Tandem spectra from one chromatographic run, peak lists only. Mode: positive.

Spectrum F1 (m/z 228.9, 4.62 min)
| m/z | rel. int. |
|---|---|
| 228.7 | 4 |
| 210.9 | 100 |
| 209.8 | 4 |
| 192.9 | 18 |
| 172.1 | 4 |
| 146.9 | 43 |
| 146.2 | 10 |
| 140.9 | 12 |
| 128.9 | 49 |
| 128.1 | 6 |
| 110.9 | 7 |
| 100.9 | 3 |
| 83.0 | 5 |

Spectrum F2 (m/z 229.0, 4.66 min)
| m/z | rel. int. |
|---|---|
| 210.9 | 100 |
| 209.8 | 5 |
| 193.0 | 22 |
| 146.7 | 75 |
| 141.0 | 18 |
| 128.8 | 64 |
| 128.0 | 4 |
| 110.9 | 5 |
| 100.8 | 4 |
| 82.8 | 6 |

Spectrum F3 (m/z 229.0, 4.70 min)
| m/z | rel. int. |
|---|---|
| 210.9 | 100 |
| 193.0 | 18 |
| 146.7 | 57 |
| 141.0 | 10 |
| 128.8 | 58 |
| 127.9 | 4 |
| 111.0 | 9 |
| 100.9 | 3 |

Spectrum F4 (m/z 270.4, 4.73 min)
| m/z | rel. int. |
|---|---|
| 270.2 | 34 |
| 261.8 | 71 |
| 252.8 | 60 |
| 252.1 | 53 |
| 246.9 | 89 |
| 241.5 | 73 |
| 229.6 | 33 |
| 228.8 | 64 |
| 224.1 | 42 |
| 216.6 | 71 |
| 213.9 | 37 |
| 212.8 | 48 |
| 184.8 | 53 |
| 176.6 | 34 |
| 137.9 | 32 |
| 136.0 | 100 |
| 121.0 | 33 |
| 98.2 | 54 |

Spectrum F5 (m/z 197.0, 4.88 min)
| m/z | rel. int. |
|---|---|
| 194.9 | 11 |
| 191.2 | 14 |
| 185.8 | 10 |
| 182.1 | 10 |
| 179.9 | 20 |
| 179.1 | 31 |
| 177.8 | 14 |
| 169.1 | 38 |
| 168.4 | 54 |
| 141.0 | 30 |
| 139.0 | 31 |
| 136.0 | 14 |
| 121.8 | 15 |
| 113.0 | 100 |
| 110.0 | 17 |
| 94.9 | 17 |
| 84.9 | 14 |
| 71.8 | 20 |

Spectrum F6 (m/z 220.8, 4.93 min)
| m/z | rel. int. |
|---|---|
| 220.9 | 12 |
| 214.6 | 5 |
| 206.3 | 4 |
| 205.1 | 56 |
| 204.0 | 100 |
| 203.1 | 24 |
| 202.1 | 10 |
| 196.6 | 4 |
| 192.9 | 11 |
| 174.9 | 15 |
| 165.0 | 11 |
| 160.6 | 5 |
| 158.1 | 4 |
| 156.2 | 4 |
| 150.9 | 11 |
| 147.1 | 5 |
| 90.8 | 6 |
| 72.8 | 11 |

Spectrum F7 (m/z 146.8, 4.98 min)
| m/z | rel. int. |
|---|---|
| 146.8 | 11 |
| 136.7 | 7 |
| 135.6 | 6 |
| 134.8 | 4 |
| 128.8 | 100 |
| 128.2 | 17 |
| 124.9 | 4 |
| 119.0 | 17 |
| 118.3 | 16 |
| 104.9 | 4 |

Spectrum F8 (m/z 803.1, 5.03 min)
| m/z | rel. int. |
|---|---|
| 797.5 | 9 |
| 792.2 | 16 |
| 784.5 | 12 |
| 772.9 | 7 |
| 757.9 | 21 |
| 749.1 | 40 |
| 736.6 | 23 |
| 732.8 | 48 |
| 728.7 | 30 |
| 723.9 | 100 |
| 689.1 | 26 |
| 684.4 | 4 |
| 665.0 | 32 |
| 664.3 | 6 |
| 570.1 | 21 |
| 531.7 | 13 |

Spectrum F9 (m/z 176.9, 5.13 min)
| m/z | rel. int. |
|---|---|
| 176.9 | 86 |
| 158.9 | 100 |
| 148.9 | 11 |
| 134.8 | 6 |

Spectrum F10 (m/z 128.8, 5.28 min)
| m/z | rel. int. |
|---|---|
| 128.7 | 10 |
| 110.9 | 100 |
| 100.8 | 11 |

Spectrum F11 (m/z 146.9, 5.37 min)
| m/z | rel. int. |
|---|---|
| 146.8 | 15 |
| 141.8 | 5 |
| 135.6 | 7 |
| 128.8 | 100 |
| 128.2 | 10 |
| 118.0 | 3 |

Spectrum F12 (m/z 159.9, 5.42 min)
| m/z | rel. int. |
|---|---|
| 159.9 | 26 |
| 158.0 | 6 |
| 151.8 | 8 |
| 147.5 | 7 |
| 146.6 | 36 |
| 142.0 | 100 |
| 141.3 | 29 |
| 132.9 | 6 |
| 132.0 | 22 |
| 130.8 | 64 |
| 128.7 | 64 |
| 115.9 | 9 |
| 114.8 | 21 |
| 114.0 | 25 |
| 103.5 | 7 |
| 96.7 | 11 |
| 88.8 | 35 |
| 80.6 | 10 |

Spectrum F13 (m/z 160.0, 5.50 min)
| m/z | rel. int. |
|---|---|
| 159.6 | 37 |
| 148.9 | 35 |
| 146.6 | 41 |
| 145.1 | 29 |
| 142.8 | 16 |
| 142.0 | 100 |
| 141.0 | 32 |
| 130.8 | 25 |
| 129.8 | 15 |
| 128.8 | 66 |
| 124.6 | 19 |
| 114.6 | 48 |
| 107.5 | 14 |
| 106.8 | 15 |
| 96.9 | 51 |
| 90.7 | 16 |
| 88.8 | 42 |
| 72.1 | 19 |

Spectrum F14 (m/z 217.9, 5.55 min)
| m/z | rel. int. |
|---|---|
| 216.0 | 3 |
| 212.2 | 8 |
| 208.8 | 4 |
| 200.9 | 100 |
| 200.0 | 12 |
| 198.8 | 10 |
| 188.9 | 32 |
| 170.9 | 5 |
| 162.1 | 4 |
| 159.8 | 5 |
| 158.8 | 4 |
| 132.9 | 5 |
| 91.0 | 4 |

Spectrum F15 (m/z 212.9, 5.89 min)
| m/z | rel. int. |
|---|---|
| 213.0 | 45 |
| 195.1 | 22 |
| 194.1 | 100 |
| 185.1 | 18 |
| 184.0 | 43 |
| 177.1 | 25 |
| 176.5 | 36 |
| 174.4 | 9 |
| 171.1 | 18 |
| 157.7 | 10 |
| 156.0 | 11 |
| 139.2 | 11 |
| 130.0 | 9 |
| 127.9 | 15 |
| 126.2 | 7 |
| 86.0 | 12 |
| 80.6 | 8 |
| 70.0 | 8 |

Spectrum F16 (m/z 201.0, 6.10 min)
| m/z | rel. int. |
|---|---|
| 182.9 | 35 |
| 146.8 | 18 |
| 128.8 | 100 |
| 110.9 | 16 |

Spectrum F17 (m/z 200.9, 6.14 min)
| m/z | rel. int. |
|---|---|
| 182.9 | 25 |
| 146.8 | 18 |
| 128.8 | 100 |
| 128.0 | 4 |
| 110.8 | 15 |
| 101.0 | 4 |

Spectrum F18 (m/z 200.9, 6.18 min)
| m/z | rel. int. |
|---|---|
| 182.9 | 29 |
| 146.7 | 14 |
| 128.8 | 100 |
| 127.5 | 3 |
| 110.8 | 18 |

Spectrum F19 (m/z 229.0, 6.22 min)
| m/z | rel. int. |
|---|---|
| 210.9 | 100 |
| 210.2 | 4 |
| 193.0 | 15 |
| 146.8 | 60 |
| 145.9 | 4 |
| 140.8 | 15 |
| 128.8 | 51 |
| 110.9 | 11 |
| 100.8 | 5 |
| 82.9 | 3 |

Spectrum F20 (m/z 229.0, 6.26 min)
| m/z | rel. int. |
|---|---|
| 210.9 | 100 |
| 209.9 | 6 |
| 193.1 | 10 |
| 146.7 | 62 |
| 141.0 | 14 |
| 128.8 | 49 |
| 128.0 | 4 |
| 110.8 | 12 |
| 100.9 | 3 |
| 82.8 | 3 |
| 71.0 | 4 |

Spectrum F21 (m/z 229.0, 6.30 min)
| m/z | rel. int. |
|---|---|
| 210.9 | 100 |
| 209.1 | 5 |
| 192.9 | 14 |
| 146.8 | 81 |
| 146.0 | 5 |
| 144.7 | 3 |
| 140.9 | 12 |
| 128.9 | 49 |
| 128.0 | 7 |
| 111.0 | 8 |
| 101.0 | 4 |
| 82.2 | 4 |

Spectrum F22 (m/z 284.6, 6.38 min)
| m/z | rel. int. |
|---|---|
| 284.7 | 100 |
| 274.8 | 67 |
| 273.9 | 32 |
| 267.1 | 60 |
| 266.1 | 33 |
| 265.3 | 62 |
| 259.4 | 76 |
| 256.7 | 64 |
| 252.1 | 54 |
| 249.2 | 38 |
| 245.8 | 33 |
| 242.9 | 41 |
| 241.0 | 65 |
| 225.7 | 48 |
| 213.2 | 34 |
| 202.4 | 22 |
| 156.6 | 25 |
| 136.0 | 30 |

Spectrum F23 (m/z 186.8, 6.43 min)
| m/z | rel. int. |
|---|---|
| 186.8 | 17 |
| 181.6 | 100 |
| 180.8 | 20 |
| 176.6 | 11 |
| 172.8 | 48 |
| 169.1 | 14 |
| 168.4 | 12 |
| 167.4 | 17 |
| 163.8 | 83 |
| 163.2 | 15 |
| 154.7 | 24 |
| 153.9 | 11 |
| 153.2 | 32 |
| 146.7 | 33 |
| 146.0 | 18 |
| 143.1 | 14 |
| 135.8 | 44 |
| 128.9 | 31 |

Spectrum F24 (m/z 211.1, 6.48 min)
| m/z | rel. int. |
|---|---|
| 205.4 | 4 |
| 194.0 | 6 |
| 192.9 | 100 |
| 183.0 | 25 |
| 182.2 | 10 |
| 175.0 | 7 |
| 168.9 | 4 |
| 155.2 | 5 |
| 146.8 | 5 |
| 138.1 | 5 |
| 136.9 | 10 |
| 128.9 | 3 |
| 126.9 | 7 |
| 110.0 | 4 |
| 93.2 | 3 |
| 86.0 | 17 |
| 70.9 | 11 |
| 69.9 | 7 |

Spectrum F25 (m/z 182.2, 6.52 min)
| m/z | rel. int. |
|---|---|
| 165.1 | 28 |
| 164.0 | 66 |
| 161.5 | 10 |
| 159.7 | 26 |
| 158.6 | 43 |
| 155.0 | 12 |
| 154.0 | 32 |
| 153.0 | 100 |
| 141.9 | 15 |
| 140.9 | 10 |
| 140.0 | 12 |
| 137.2 | 30 |
| 125.8 | 9 |
| 121.1 | 8 |
| 97.0 | 24 |
| 96.0 | 47 |
| 84.3 | 13 |
| 70.0 | 12 |

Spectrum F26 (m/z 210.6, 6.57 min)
| m/z | rel. int. |
|---|---|
| 193.8 | 47 |
| 192.9 | 100 |
| 192.0 | 67 |
| 186.7 | 8 |
| 183.0 | 87 |
| 175.1 | 38 |
| 165.1 | 29 |
| 164.2 | 9 |
| 156.7 | 15 |
| 155.1 | 31 |
| 147.0 | 31 |
| 139.2 | 10 |
| 131.0 | 10 |
| 126.9 | 54 |
| 123.1 | 9 |
| 110.8 | 14 |
| 85.9 | 26 |
| 70.2 | 50 |

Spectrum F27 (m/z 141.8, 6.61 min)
| m/z | rel. int. |
|---|---|
| 140.0 | 6 |
| 138.7 | 7 |
| 131.6 | 100 |
| 130.6 | 9 |
| 123.0 | 53 |
| 113.9 | 47 |
| 104.1 | 10 |
| 96.0 | 6 |
| 95.1 | 29 |
| 84.7 | 7 |
| 84.1 | 27 |
| 80.0 | 7 |
| 79.2 | 7 |
| 69.7 | 4 |
| 68.9 | 4 |
| 59.9 | 7 |
| 44.0 | 21 |
| 42.8 | 6 |

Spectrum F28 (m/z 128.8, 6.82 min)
| m/z | rel. int. |
|---|---|
| 128.9 | 10 |
| 125.0 | 5 |
| 110.9 | 100 |
| 109.5 | 13 |
| 100.9 | 4 |
| 100.2 | 3 |
| 99.2 | 3 |

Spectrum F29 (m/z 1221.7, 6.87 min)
| m/z | rel. int. |
|---|---|
| 1221.8 | 5 |
| 1173.3 | 9 |
| 1090.0 | 100 |
| 990.0 | 68 |
| 978.9 | 6 |
| 977.9 | 64 |
| 969.9 | 26 |
| 957.9 | 6 |
| 890.4 | 15 |
| 878.2 | 21 |
| 857.9 | 7 |
| 795.6 | 3 |
| 778.1 | 5 |
| 766.1 | 14 |
| 746.0 | 3 |
| 667.4 | 6 |
| 558.9 | 5 |
| 519.6 | 7 |

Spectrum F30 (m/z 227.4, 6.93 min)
| m/z | rel. int. |
|---|---|
| 217.2 | 7 |
| 209.0 | 100 |
| 198.9 | 5 |
| 195.0 | 5 |
| 192.2 | 6 |
| 184.9 | 5 |
| 181.1 | 5 |
| 139.8 | 3 |
| 128.8 | 14 |
| 126.9 | 4 |
| 116.2 | 6 |
| 100.2 | 14 |
| 97.0 | 5 |
| 86.1 | 16 |

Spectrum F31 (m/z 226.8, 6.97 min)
| m/z | rel. int. |
|---|---|
| 226.9 | 14 |
| 225.1 | 9 |
| 220.4 | 8 |
| 209.9 | 10 |
| 209.0 | 100 |
| 207.9 | 17 |
| 206.1 | 8 |
| 194.1 | 14 |
| 190.8 | 6 |
| 185.1 | 7 |
| 184.3 | 9 |
| 179.9 | 5 |
| 170.7 | 7 |
| 162.7 | 23 |
| 142.1 | 6 |
| 126.0 | 7 |
| 116.9 | 8 |
| 100.0 | 17 |

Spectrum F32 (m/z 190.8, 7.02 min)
| m/z | rel. int. |
|---|---|
| 191.1 | 10 |
| 172.9 | 47 |
| 166.8 | 93 |
| 166.2 | 18 |
| 162.8 | 9 |
| 162.1 | 11 |
| 160.9 | 63 |
| 160.0 | 15 |
| 158.9 | 90 |
| 158.1 | 9 |
| 148.9 | 100 |
| 146.2 | 22 |
| 136.9 | 9 |
| 132.9 | 11 |
| 130.8 | 49 |
| 120.0 | 9 |
| 96.9 | 58 |
| 70.9 | 98 |

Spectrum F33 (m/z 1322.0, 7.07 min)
| m/z | rel. int. |
|---|---|
| 1264.0 | 4 |
| 1208.1 | 5 |
| 1191.3 | 5 |
| 1189.9 | 100 |
| 1091.2 | 18 |
| 1090.0 | 52 |
| 990.9 | 4 |
| 990.0 | 35 |
| 979.2 | 14 |
| 978.0 | 35 |
| 966.8 | 11 |
| 961.9 | 9 |
| 898.2 | 7 |
| 878.0 | 13 |
| 865.8 | 4 |
| 754.9 | 7 |
| 534.1 | 5 |
| 532.8 | 6 |

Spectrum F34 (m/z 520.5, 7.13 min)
| m/z | rel. int. |
|---|---|
| 519.0 | 39 |
| 514.6 | 14 |
| 508.7 | 20 |
| 503.2 | 52 |
| 501.4 | 40 |
| 490.0 | 40 |
| 485.0 | 100 |
| 484.2 | 45 |
| 482.5 | 16 |
| 477.1 | 37 |
| 450.3 | 29 |
| 423.8 | 28 |
| 418.9 | 41 |
| 384.2 | 14 |
| 356.7 | 83 |
| 354.9 | 49 |
| 308.9 | 22 |
| 304.3 | 18 |

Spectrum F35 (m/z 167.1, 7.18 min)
| m/z | rel. int. |
|---|---|
| 163.8 | 6 |
| 150.2 | 11 |
| 149.0 | 100 |
| 148.4 | 4 |
| 143.5 | 40 |
| 142.8 | 4 |
| 139.1 | 56 |
| 137.9 | 6 |
| 125.8 | 30 |
| 125.0 | 24 |
| 121.1 | 32 |
| 110.0 | 9 |
| 98.2 | 9 |
| 94.8 | 9 |
| 92.7 | 5 |
| 85.3 | 6 |
| 78.9 | 13 |
| 70.8 | 6 |

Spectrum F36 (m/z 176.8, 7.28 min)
| m/z | rel. int. |
|---|---|
| 176.9 | 68 |
| 170.3 | 4 |
| 167.1 | 4 |
| 165.6 | 5 |
| 159.0 | 100 |
| 158.2 | 6 |
| 149.1 | 7 |
| 147.7 | 12 |
| 135.1 | 11 |
| 132.5 | 5 |
| 131.3 | 6 |
| 114.9 | 6 |
| 70.9 | 4 |

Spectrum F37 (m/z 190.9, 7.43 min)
| m/z | rel. int. |
|---|---|
| 190.7 | 7 |
| 172.8 | 21 |
| 166.6 | 49 |
| 165.8 | 7 |
| 164.9 | 5 |
| 162.9 | 9 |
| 160.8 | 46 |
| 159.0 | 76 |
| 157.1 | 7 |
| 148.9 | 79 |
| 136.8 | 6 |
| 133.1 | 15 |
| 130.9 | 11 |
| 120.0 | 7 |
| 117.7 | 7 |
| 108.8 | 20 |
| 96.9 | 41 |
| 70.9 | 100 |

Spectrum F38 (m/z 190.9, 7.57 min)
| m/z | rel. int. |
|---|---|
| 173.1 | 22 |
| 166.8 | 58 |
| 165.8 | 14 |
| 164.5 | 8 |
| 160.7 | 39 |
| 158.8 | 100 |
| 149.0 | 52 |
| 146.1 | 6 |
| 137.1 | 11 |
| 136.2 | 12 |
| 134.7 | 10 |
| 131.0 | 27 |
| 129.9 | 10 |
| 125.6 | 6 |
| 114.7 | 10 |
| 108.7 | 14 |
| 96.9 | 43 |
| 70.9 | 64 |

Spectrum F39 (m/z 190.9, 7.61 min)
| m/z | rel. int. |
|---|---|
| 172.8 | 15 |
| 166.8 | 100 |
| 160.9 | 56 |
| 160.0 | 11 |
| 158.9 | 84 |
| 158.3 | 6 |
| 155.0 | 7 |
| 148.9 | 75 |
| 148.3 | 5 |
| 136.9 | 18 |
| 133.0 | 17 |
| 131.0 | 36 |
| 130.1 | 7 |
| 120.7 | 5 |
| 119.8 | 9 |
| 108.8 | 12 |
| 96.9 | 54 |
| 71.0 | 99 |

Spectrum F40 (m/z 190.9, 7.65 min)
| m/z | rel. int. |
|---|---|
| 177.0 | 10 |
| 173.0 | 21 |
| 168.8 | 10 |
| 166.7 | 79 |
| 160.9 | 62 |
| 158.9 | 72 |
| 148.8 | 59 |
| 146.2 | 9 |
| 136.6 | 10 |
| 135.2 | 8 |
| 130.7 | 26 |
| 128.7 | 7 |
| 114.6 | 8 |
| 110.9 | 18 |
| 108.9 | 13 |
| 96.8 | 43 |
| 71.0 | 100 |
| 45.9 | 8 |

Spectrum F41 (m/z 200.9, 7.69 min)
| m/z | rel. int. |
|---|---|
| 182.9 | 37 |
| 146.8 | 23 |
| 146.2 | 4 |
| 128.8 | 100 |
| 128.0 | 7 |
| 110.9 | 16 |

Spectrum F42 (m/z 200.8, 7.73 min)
| m/z | rel. int. |
|---|---|
| 182.9 | 41 |
| 176.6 | 3 |
| 154.9 | 3 |
| 146.9 | 18 |
| 146.1 | 4 |
| 128.8 | 100 |
| 128.1 | 5 |
| 127.4 | 3 |
| 110.9 | 20 |
| 110.2 | 3 |
| 100.9 | 4 |

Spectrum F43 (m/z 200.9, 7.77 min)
| m/z | rel. int. |
|---|---|
| 182.9 | 30 |
| 154.8 | 4 |
| 146.7 | 16 |
| 128.8 | 100 |
| 110.9 | 12 |
| 101.0 | 4 |

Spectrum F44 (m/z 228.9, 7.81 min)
| m/z | rel. int. |
|---|---|
| 228.8 | 3 |
| 210.9 | 100 |
| 210.2 | 4 |
| 209.5 | 4 |
| 193.0 | 13 |
| 183.0 | 6 |
| 146.7 | 62 |
| 140.9 | 8 |
| 128.8 | 58 |
| 110.8 | 3 |
| 82.8 | 7 |

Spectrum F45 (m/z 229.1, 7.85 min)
| m/z | rel. int. |
|---|---|
| 210.9 | 100 |
| 210.1 | 8 |
| 201.0 | 3 |
| 192.7 | 17 |
| 146.8 | 54 |
| 146.2 | 8 |
| 144.9 | 4 |
| 140.9 | 12 |
| 128.8 | 61 |
| 110.8 | 8 |
| 100.8 | 4 |
| 82.7 | 6 |

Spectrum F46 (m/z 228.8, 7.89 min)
| m/z | rel. int. |
|---|---|
| 228.7 | 3 |
| 211.0 | 100 |
| 210.2 | 18 |
| 192.9 | 15 |
| 182.9 | 6 |
| 167.0 | 3 |
| 146.9 | 67 |
| 146.1 | 6 |
| 140.9 | 18 |
| 128.8 | 52 |
| 110.8 | 6 |
| 100.9 | 6 |
| 82.9 | 4 |

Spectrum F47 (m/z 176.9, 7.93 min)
| m/z | rel. int. |
|---|---|
| 176.9 | 59 |
| 158.9 | 100 |
| 156.2 | 3 |
| 148.9 | 3 |
| 121.0 | 5 |

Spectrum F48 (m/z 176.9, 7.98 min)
| m/z | rel. int. |
|---|---|
| 176.9 | 55 |
| 158.9 | 100 |
| 158.1 | 6 |
| 149.2 | 6 |
| 135.0 | 6 |
| 134.1 | 6 |
| 107.2 | 3 |

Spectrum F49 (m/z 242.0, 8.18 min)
| m/z | rel. int. |
|---|---|
| 241.9 | 81 |
| 230.3 | 16 |
| 227.7 | 21 |
| 226.9 | 100 |
| 224.0 | 82 |
| 222.8 | 59 |
| 218.9 | 16 |
| 218.1 | 16 |
| 216.7 | 18 |
| 215.7 | 15 |
| 213.3 | 54 |
| 209.0 | 39 |
| 205.8 | 26 |
| 168.9 | 60 |
| 155.9 | 24 |
| 154.1 | 26 |
| 142.7 | 14 |
| 126.2 | 32 |

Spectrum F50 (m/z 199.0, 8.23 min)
| m/z | rel. int. |
|---|---|
| 181.0 | 100 |
| 153.1 | 18 |
| 137.3 | 3 |
| 124.8 | 14 |

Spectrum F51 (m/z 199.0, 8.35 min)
| m/z | rel. int. |
|---|---|
| 181.0 | 100 |
| 153.0 | 17 |
| 125.0 | 11 |

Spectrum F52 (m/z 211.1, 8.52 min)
| m/z | rel. int. |
|---|---|
| 211.2 | 7 |
| 193.9 | 15 |
| 193.0 | 100 |
| 192.1 | 8 |
| 183.0 | 49 |
| 180.8 | 4 |
| 174.8 | 15 |
| 166.3 | 5 |
| 154.8 | 9 |
| 149.0 | 5 |
| 141.0 | 10 |
| 138.3 | 4 |
| 128.8 | 10 |
| 127.0 | 14 |
| 110.8 | 7 |
| 86.0 | 25 |
| 70.8 | 15 |
| 70.0 | 24 |

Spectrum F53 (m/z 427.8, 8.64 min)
| m/z | rel. int. |
|---|---|
| 410.2 | 100 |
| 399.9 | 22 |
| 397.6 | 34 |
| 395.2 | 40 |
| 393.6 | 14 |
| 382.0 | 11 |
| 380.9 | 92 |
| 369.5 | 24 |
| 346.6 | 26 |
| 341.5 | 10 |
| 339.1 | 7 |
| 327.3 | 14 |
| 318.5 | 22 |
| 296.2 | 29 |
| 293.7 | 40 |
| 270.8 | 46 |
| 258.7 | 62 |
| 190.6 | 34 |

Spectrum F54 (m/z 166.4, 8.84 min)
| m/z | rel. int. |
|---|---|
| 166.0 | 4 |
| 164.3 | 4 |
| 154.8 | 6 |
| 148.8 | 43 |
| 143.7 | 8 |
| 141.8 | 4 |
| 139.2 | 6 |
| 138.3 | 12 |
| 136.1 | 4 |
| 131.1 | 19 |
| 125.1 | 5 |
| 120.9 | 26 |
| 120.0 | 100 |
| 111.0 | 3 |

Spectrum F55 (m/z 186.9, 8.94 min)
| m/z | rel. int. |
|---|---|
| 187.1 | 10 |
| 181.6 | 100 |
| 176.7 | 8 |
| 172.8 | 28 |
| 172.2 | 30 |
| 169.9 | 20 |
| 169.0 | 8 |
| 163.7 | 79 |
| 155.0 | 10 |
| 153.7 | 22 |
| 146.7 | 23 |
| 145.0 | 20 |
| 142.8 | 12 |
| 135.8 | 18 |
| 130.9 | 12 |
| 128.7 | 35 |
| 114.8 | 16 |
| 103.2 | 12 |

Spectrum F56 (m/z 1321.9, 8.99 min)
| m/z | rel. int. |
|---|---|
| 1253.3 | 3 |
| 1190.9 | 17 |
| 1190.0 | 100 |
| 1160.6 | 8 |
| 1155.6 | 4 |
| 1091.0 | 5 |
| 1089.9 | 34 |
| 1078.8 | 5 |
| 1077.9 | 17 |
| 1006.9 | 5 |
| 979.1 | 13 |
| 977.8 | 35 |
| 877.9 | 5 |
| 858.2 | 3 |
| 778.0 | 4 |
| 766.0 | 14 |
| 655.1 | 3 |
| 541.8 | 6 |

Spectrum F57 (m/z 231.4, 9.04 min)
| m/z | rel. int. |
|---|---|
| 231.1 | 100 |
| 226.4 | 32 |
| 215.8 | 41 |
| 214.0 | 35 |
| 213.0 | 54 |
| 210.3 | 27 |
| 204.2 | 41 |
| 188.3 | 31 |
| 186.8 | 32 |
| 158.1 | 24 |
| 146.5 | 29 |
| 142.9 | 25 |
| 130.1 | 24 |
| 124.2 | 24 |
| 119.0 | 27 |
| 114.1 | 33 |
| 110.9 | 25 |
| 110.1 | 27 |

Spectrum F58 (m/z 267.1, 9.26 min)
| m/z | rel. int. |
|---|---|
| 253.8 | 10 |
| 248.9 | 15 |
| 248.0 | 16 |
| 243.7 | 41 |
| 242.9 | 20 |
| 241.6 | 6 |
| 238.3 | 5 |
| 222.2 | 5 |
| 220.5 | 23 |
| 219.7 | 11 |
| 218.0 | 7 |
| 216.3 | 8 |
| 214.9 | 11 |
| 213.3 | 5 |
| 207.8 | 11 |
| 202.8 | 100 |
| 136.1 | 6 |
| 96.9 | 8 |

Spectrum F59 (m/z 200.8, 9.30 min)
| m/z | rel. int. |
|---|---|
| 183.0 | 28 |
| 182.2 | 5 |
| 146.8 | 15 |
| 128.8 | 100 |
| 110.9 | 7 |
| 100.9 | 6 |

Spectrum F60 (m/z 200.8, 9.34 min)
| m/z | rel. int. |
|---|---|
| 182.9 | 28 |
| 158.8 | 4 |
| 146.8 | 25 |
| 128.8 | 100 |
| 128.2 | 12 |
| 110.9 | 14 |
| 100.8 | 3 |

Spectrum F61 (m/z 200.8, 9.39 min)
| m/z | rel. int. |
|---|---|
| 182.9 | 34 |
| 182.1 | 4 |
| 146.7 | 24 |
| 128.7 | 100 |
| 127.2 | 3 |
| 110.9 | 15 |
| 100.9 | 6 |

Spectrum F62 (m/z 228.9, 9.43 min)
| m/z | rel. int. |
|---|---|
| 210.9 | 100 |
| 210.1 | 12 |
| 193.0 | 8 |
| 146.8 | 54 |
| 140.9 | 8 |
| 128.8 | 42 |
| 128.1 | 3 |
| 110.8 | 6 |
| 82.9 | 4 |

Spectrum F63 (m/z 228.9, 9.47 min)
| m/z | rel. int. |
|---|---|
| 229.0 | 4 |
| 210.9 | 100 |
| 210.1 | 10 |
| 193.0 | 15 |
| 146.8 | 66 |
| 141.0 | 10 |
| 128.8 | 59 |
| 110.9 | 5 |
| 100.2 | 4 |
| 82.9 | 4 |

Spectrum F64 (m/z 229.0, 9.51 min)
| m/z | rel. int. |
|---|---|
| 210.9 | 100 |
| 210.2 | 10 |
| 192.9 | 18 |
| 146.8 | 52 |
| 145.8 | 4 |
| 140.9 | 21 |
| 128.8 | 65 |
| 110.9 | 6 |
| 83.0 | 3 |

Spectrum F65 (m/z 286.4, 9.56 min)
| m/z | rel. int. |
|---|---|
| 277.0 | 16 |
| 272.5 | 27 |
| 268.9 | 48 |
| 268.0 | 100 |
| 262.6 | 32 |
| 258.9 | 15 |
| 257.8 | 48 |
| 243.4 | 19 |
| 224.2 | 24 |
| 221.1 | 26 |
| 220.1 | 21 |
| 212.3 | 27 |
| 204.5 | 16 |
| 199.1 | 22 |
| 187.7 | 27 |
| 186.6 | 18 |
| 171.2 | 26 |
| 157.9 | 24 |

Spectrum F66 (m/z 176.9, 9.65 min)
| m/z | rel. int. |
|---|---|
| 176.8 | 59 |
| 158.9 | 100 |
| 153.7 | 3 |
| 136.1 | 5 |
| 134.9 | 15 |
| 97.0 | 4 |

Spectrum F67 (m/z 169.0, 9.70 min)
| m/z | rel. int. |
|---|---|
| 152.1 | 26 |
| 150.5 | 9 |
| 141.0 | 50 |
| 113.0 | 6 |
| 112.3 | 7 |
| 98.0 | 12 |
| 70.0 | 100 |

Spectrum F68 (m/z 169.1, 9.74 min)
| m/z | rel. int. |
|---|---|
| 151.9 | 43 |
| 141.0 | 77 |
| 125.1 | 5 |
| 124.1 | 5 |
| 112.6 | 9 |
| 97.9 | 39 |
| 96.4 | 10 |
| 70.0 | 100 |

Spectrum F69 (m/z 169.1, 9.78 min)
| m/z | rel. int. |
|---|---|
| 162.4 | 4 |
| 152.1 | 16 |
| 150.4 | 6 |
| 140.9 | 85 |
| 125.2 | 8 |
| 124.1 | 14 |
| 112.9 | 5 |
| 98.0 | 5 |
| 95.9 | 9 |
| 91.9 | 8 |
| 71.0 | 5 |
| 70.0 | 100 |

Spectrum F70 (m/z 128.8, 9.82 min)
| m/z | rel. int. |
|---|---|
| 128.8 | 13 |
| 117.0 | 4 |
| 110.9 | 100 |
| 100.9 | 14 |
| 96.2 | 4 |
| 84.2 | 5 |
| 82.1 | 7 |

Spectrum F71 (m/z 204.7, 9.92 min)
| m/z | rel. int. |
|---|---|
| 204.8 | 24 |
| 198.5 | 26 |
| 189.2 | 29 |
| 186.9 | 31 |
| 185.9 | 81 |
| 176.7 | 100 |
| 172.7 | 16 |
| 163.2 | 57 |
| 158.0 | 28 |
| 148.8 | 51 |
| 147.8 | 13 |
| 144.4 | 13 |
| 134.5 | 15 |
| 132.9 | 25 |
| 130.7 | 14 |
| 106.9 | 11 |
| 94.2 | 14 |
| 68.3 | 11 |

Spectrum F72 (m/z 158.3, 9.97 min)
| m/z | rel. int. |
|---|---|
| 153.7 | 5 |
| 149.6 | 5 |
| 146.5 | 31 |
| 143.9 | 9 |
| 140.8 | 18 |
| 135.5 | 8 |
| 131.0 | 14 |
| 129.9 | 12 |
| 128.8 | 43 |
| 127.1 | 5 |
| 125.7 | 12 |
| 124.7 | 100 |
| 114.8 | 12 |
| 111.9 | 14 |
| 106.8 | 31 |
| 105.8 | 6 |
| 104.0 | 5 |
| 88.7 | 23 |

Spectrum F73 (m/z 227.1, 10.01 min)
| m/z | rel. int. |
|---|---|
| 220.3 | 5 |
| 209.7 | 4 |
| 209.0 | 100 |
| 199.1 | 4 |
| 198.4 | 5 |
| 195.1 | 5 |
| 181.0 | 6 |
| 175.9 | 4 |
| 171.1 | 4 |
| 156.1 | 7 |
| 140.9 | 4 |
| 135.1 | 4 |
| 126.1 | 16 |
| 118.7 | 6 |
| 108.0 | 8 |
| 100.1 | 14 |
| 95.3 | 4 |
| 85.9 | 6 |

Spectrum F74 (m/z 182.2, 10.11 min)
| m/z | rel. int. |
|---|---|
| 164.9 | 26 |
| 164.0 | 4 |
| 154.1 | 21 |
| 153.1 | 33 |
| 140.1 | 6 |
| 126.0 | 9 |
| 125.0 | 28 |
| 124.0 | 100 |
| 123.0 | 43 |
| 122.1 | 7 |
| 121.1 | 54 |
| 109.0 | 4 |
| 106.9 | 13 |
| 96.1 | 3 |
| 83.7 | 4 |
| 80.9 | 3 |

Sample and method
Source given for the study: lichen-associated bacterial communities
MS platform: Ion trap LC/MS Thermo
Preparation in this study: Bacterial extracts analysed by LC-MS on a Thermo ion trap instrument in positive ionisation mode.
Method: positive mode, ion trap LC-MS
Project: lichen-associated bacterial communities extracts positive mode
